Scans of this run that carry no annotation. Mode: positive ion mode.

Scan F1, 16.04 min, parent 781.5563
184.0695:3 337.2270:1 576.5068:2 598.4926:1 723.4781:2 734.5694:1 756.5540:1 764.9764:1 775.4663:1 781.5570:100

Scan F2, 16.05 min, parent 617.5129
231.1412:3 279.1593:2 545.1174:3 578.6749:4 586.0073:2 598.9047:2 608.7714:2 612.6287:2 612.8827:2 617.5135:100

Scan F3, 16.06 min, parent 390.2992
224.0679:2 282.0503:2 297.0892:1 298.0868:1 303.2150:2 304.2201:1 305.3186:1 372.0972:1 373.7480:3 390.2985:100

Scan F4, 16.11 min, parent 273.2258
58.0729:2 90.0547:15 91.0558:2 96.0901:1 166.1666:1 208.8182:2 228.9279:1 241.0979:1 257.9354:2 273.2274:100

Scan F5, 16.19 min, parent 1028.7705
577.5135:1 754.5481:1 756.5502:12 757.5500:15 757.6257:3 757.6572:1 758.5643:1 760.8405:1 1028.7709:100

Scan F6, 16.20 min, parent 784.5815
146.9819:2 184.0739:2 729.7994:2 769.8038:3 770.3986:5 776.4928:2 780.2377:3 780.7012:2 780.9630:2 784.5817:100

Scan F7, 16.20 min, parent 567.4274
294.1998:12 295.2066:24 296.2096:23 352.2262:8 367.2287:6 471.9388:4 535.2385:8 550.8419:6 562.5454:5 567.4283:100

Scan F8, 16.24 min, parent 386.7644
129.0905:2 190.1232:2 289.0274:2 292.1952:2 293.1836:1 294.1778:2 295.1950:7 354.2303:1 355.0648:1 386.7628:100

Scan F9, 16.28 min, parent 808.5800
184.0691:3 185.0753:1 578.5215:1 625.4982:1 782.5579:1 784.9468:2 788.1772:1 798.9883:1 802.1733:1 808.5793:100

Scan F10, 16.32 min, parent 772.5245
194.9994:4 321.2250:3 575.5031:1 600.5139:4 684.0906:4 763.4790:2 763.9630:8 766.4914:5 766.8104:5 772.5223:100

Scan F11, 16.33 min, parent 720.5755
184.0728:12 323.1777:4 519.3313:2 606.8258:2 691.1693:5 714.0864:3 714.1276:3 715.4415:2 718.7214:5 720.5711:100

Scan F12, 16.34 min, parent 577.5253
191.1249:2 302.2592:4 309.1939:5 315.1970:3 318.2419:3 334.1945:5 479.3032:4 562.3067:4 568.3787:3 577.5259:100

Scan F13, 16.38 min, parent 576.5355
60.0538:1 147.1019:3 243.1358:4 317.1827:2 466.7722:5 553.1969:3 560.7130:2 562.3633:2 572.1144:4 576.5352:100

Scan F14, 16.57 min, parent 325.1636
56.0484:11 97.0666:30 181.1551:14 210.1909:6 223.0422:17 227.1066:34 231.1755:9 293.2012:11 298.8788:3 325.1636:100

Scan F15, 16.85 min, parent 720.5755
80.0483:4 86.0969:1 88.1204:1 184.0732:11 708.9840:1 715.1031:1 720.5701:100

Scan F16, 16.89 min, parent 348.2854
57.0697:100 58.0709:4 87.0450:4 99.1180:4 128.1113:4 167.0916:9 227.1626:4 255.1442:6 311.2067:7 348.2889:36

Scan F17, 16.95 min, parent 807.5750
184.0735:100 185.0771:15 787.1609:2 807.5743:13

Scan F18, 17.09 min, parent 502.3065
83.0496:2 133.1031:13 189.1064:3 241.1900:3 337.2011:4 361.2695:4 485.2906:100

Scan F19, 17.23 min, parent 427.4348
59.0320:2 99.0630:1 339.3434:13 353.3224:1 355.3344:2 363.1837:2 392.2895:5 395.4082:10 411.7087:2 427.4343:100

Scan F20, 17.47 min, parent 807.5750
86.0968:3 184.0742:100 185.0774:13 807.5758:11

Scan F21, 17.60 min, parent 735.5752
184.0746:100 185.0775:18 735.5756:10

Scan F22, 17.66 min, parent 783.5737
86.0970:10 87.1002:3 124.9999:6 146.9827:8 184.0737:100 185.0790:17 578.5297:2 600.5039:5 724.4946:6 783.5751:22

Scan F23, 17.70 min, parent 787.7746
71.0856:4 117.0942:3 125.0019:2 184.0743:99 185.0768:7 391.3670:100 392.3747:3 419.3992:77 420.4054:4 603.5317:2

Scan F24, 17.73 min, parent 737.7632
60.0787:3 62.9620:2 158.1906:6 184.0750:45 185.0770:19 186.0782:21 206.0366:3 328.9449:3 369.3848:100 370.3838:3

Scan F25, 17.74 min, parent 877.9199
369.3853:8 397.4167:72 398.4218:5 399.4207:4 479.3307:4 480.4955:8 481.2900:10 481.3695:23 481.5105:100 756.5519:4

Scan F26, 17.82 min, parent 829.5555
86.0956:43 146.9830:42 184.0715:10 624.5110:9 645.4922:14 646.4888:65 769.4669:8 770.4847:100 771.4763:10 829.5565:98

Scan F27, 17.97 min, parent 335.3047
84.9592:3 90.9884:7 185.9160:9 188.9172:6 270.9197:3 270.9415:20 276.8863:8 278.8745:11 278.9822:7 335.3035:100

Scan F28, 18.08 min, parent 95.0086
62.9801:14 76.9985:25 77.9604:14 82.9623:5 85.9917:13 88.0259:1 92.9926:10 95.0085:100

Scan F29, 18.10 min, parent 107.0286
59.0067:7 74.9313:75 75.0033:7 77.0183:14 84.9602:8 89.0206:11 95.0097:4 97.9771:11 105.0157:4 107.0289:100

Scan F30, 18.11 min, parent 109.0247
55.9438:17 56.9659:10 56.9918:9 59.0068:14 76.9285:34 76.9985:100 79.0118:9 84.9584:15 90.9637:10 105.0022:11

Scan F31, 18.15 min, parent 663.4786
70.0668:4 83.0509:4 91.0558:8 127.1096:6 495.2709:7 497.3852:11 551.3291:4 581.8694:3 607.3934:12 663.4825:100

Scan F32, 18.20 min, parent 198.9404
81.9659:7 84.9606:100 120.9528:15 136.9843:19 137.0372:7 150.9989:8 152.9243:12 166.9920:7 167.0447:21 180.9726:16

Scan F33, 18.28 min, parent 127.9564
51.9411:100 55.9464:54 56.9424:46 82.0133:31 82.0655:31 82.9607:87 84.9663:100 93.9701:82 96.9386:79 125.9364:26

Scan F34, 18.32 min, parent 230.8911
124.9351:7 124.9883:7 154.9495:8 180.9603:7 182.8795:4 198.9405:100 198.9865:5 199.0258:4 214.9449:7 230.8907:66

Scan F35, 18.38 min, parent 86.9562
58.0458:5 58.9392:23 58.9602:38 68.9825:49 69.0153:2 69.9354:55 70.9813:32 82.9613:36 82.9810:5 86.9564:100

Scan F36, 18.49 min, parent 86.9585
56.9412:6 59.0059:5 84.9593:2 86.9612:100

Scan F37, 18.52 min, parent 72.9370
53.0383:13 55.0543:28 55.9343:35 58.9700:13 72.9369:100

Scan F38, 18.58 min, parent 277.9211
234.8845:7 241.8911:9 245.8961:32 246.0507:9 259.9069:12 259.9502:8 260.9290:10 260.9704:7 262.8668:11 277.9224:100

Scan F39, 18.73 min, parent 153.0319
88.9519:83 90.9945:100 102.9447:24 102.9964:31 104.9592:66 105.0081:89 120.9534:38 121.0057:87 122.9695:32 135.0190:35

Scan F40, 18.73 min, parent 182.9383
84.9591:21 133.0247:24 136.9322:79 150.9153:20 150.9914:23 151.0367:19 154.9728:23 164.9402:21 165.0507:19 182.9419:100

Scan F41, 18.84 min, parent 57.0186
53.0387:29 55.0549:100 55.0750:5

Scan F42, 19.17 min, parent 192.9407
84.9599:100 116.9310:16 118.9130:41 118.9408:14 128.9669:21 137.9187:16 138.9243:10 149.9231:16 174.9696:11 192.9415:12

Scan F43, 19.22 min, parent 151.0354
56.9405:21 73.0012:18 86.9503:16 86.9662:15 88.9997:59 103.0144:100 118.9199:24 132.9066:12 133.0243:54 134.9406:12

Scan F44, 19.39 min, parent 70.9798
70.9809:23 71.0130:2 71.0494:100 71.0939:1 71.1698:1

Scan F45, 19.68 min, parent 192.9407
84.9592:3 97.0624:6 118.9131:7 142.9520:5 146.9350:31 156.9616:5 164.9662:11 174.9577:8 174.9834:7 192.9391:100

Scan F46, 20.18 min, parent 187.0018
106.9896:22 136.9318:64 140.9237:27 160.9103:32 168.8765:24 168.9197:37 168.9294:28 168.9580:100 168.9927:57 170.9406:59

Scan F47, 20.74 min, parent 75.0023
56.9671:8 72.9369:15 72.9678:1 75.0022:100

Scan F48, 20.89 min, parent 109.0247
77.0059:1 79.0129:23 80.9915:5 90.9797:15 91.0248:1 95.0069:3 107.0086:1 109.0250:100

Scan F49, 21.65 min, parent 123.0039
62.0363:6 62.9286:3 86.9568:2 90.9027:4 90.9790:13 94.9558:2 95.0075:8 104.9712:9 108.9432:6 123.0039:100

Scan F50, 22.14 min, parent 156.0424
56.9636:17 76.9990:32 95.0085:67 96.9949:16 112.0530:100 120.0098:13 128.9533:11 133.9413:14 138.9345:34 138.9481:28

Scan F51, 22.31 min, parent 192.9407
84.9610:17 112.0710:3 146.9775:20 160.9793:3 161.0197:8 167.9274:4 174.8922:4 174.9743:7 175.0943:3 192.9397:100

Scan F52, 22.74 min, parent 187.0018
75.0098:43 84.9608:100 108.9740:39 117.9089:23 122.9516:22 136.9303:97 138.9842:59 154.9785:31 168.9575:59 168.9887:47

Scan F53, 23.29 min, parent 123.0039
60.9883:13 61.0145:1 86.9616:6 86.9931:1 90.9032:7 90.9757:9 95.0114:27 104.9622:7 104.9771:2 123.0033:100

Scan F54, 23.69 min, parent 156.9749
84.0782:7 108.9767:15 113.0011:4 128.9868:8 138.9611:96 139.0151:23 139.0368:4 139.9505:25 147.9402:5 156.9723:100

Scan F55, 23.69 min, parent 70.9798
53.0365:6 55.0020:3 63.4036:4 70.9809:100

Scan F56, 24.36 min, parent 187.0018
106.8719:5 129.9178:4 145.8291:4 154.8877:9 154.9857:8 168.9189:6 168.9553:51 168.9894:37 177.9169:26 187.0035:100

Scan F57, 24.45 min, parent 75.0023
50.9723:20 55.9346:46 55.9650:2 56.9399:29 56.9662:100 56.9946:2 58.9687:17 59.0108:2 59.9999:3

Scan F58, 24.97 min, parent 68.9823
59.4708:100 59.9725:52 59.9865:35 59.9925:15

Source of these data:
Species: Mus musculus
Acquired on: 6545 Q-TOF LC/MS
Sample: latitude and longitude as deposited: 40.00 N, 83.02 W; extract: chloroform-methanol-water (1:3:1); treatment: untreated; health: healthy; material: bronchoalveolar lavage fluid
Project: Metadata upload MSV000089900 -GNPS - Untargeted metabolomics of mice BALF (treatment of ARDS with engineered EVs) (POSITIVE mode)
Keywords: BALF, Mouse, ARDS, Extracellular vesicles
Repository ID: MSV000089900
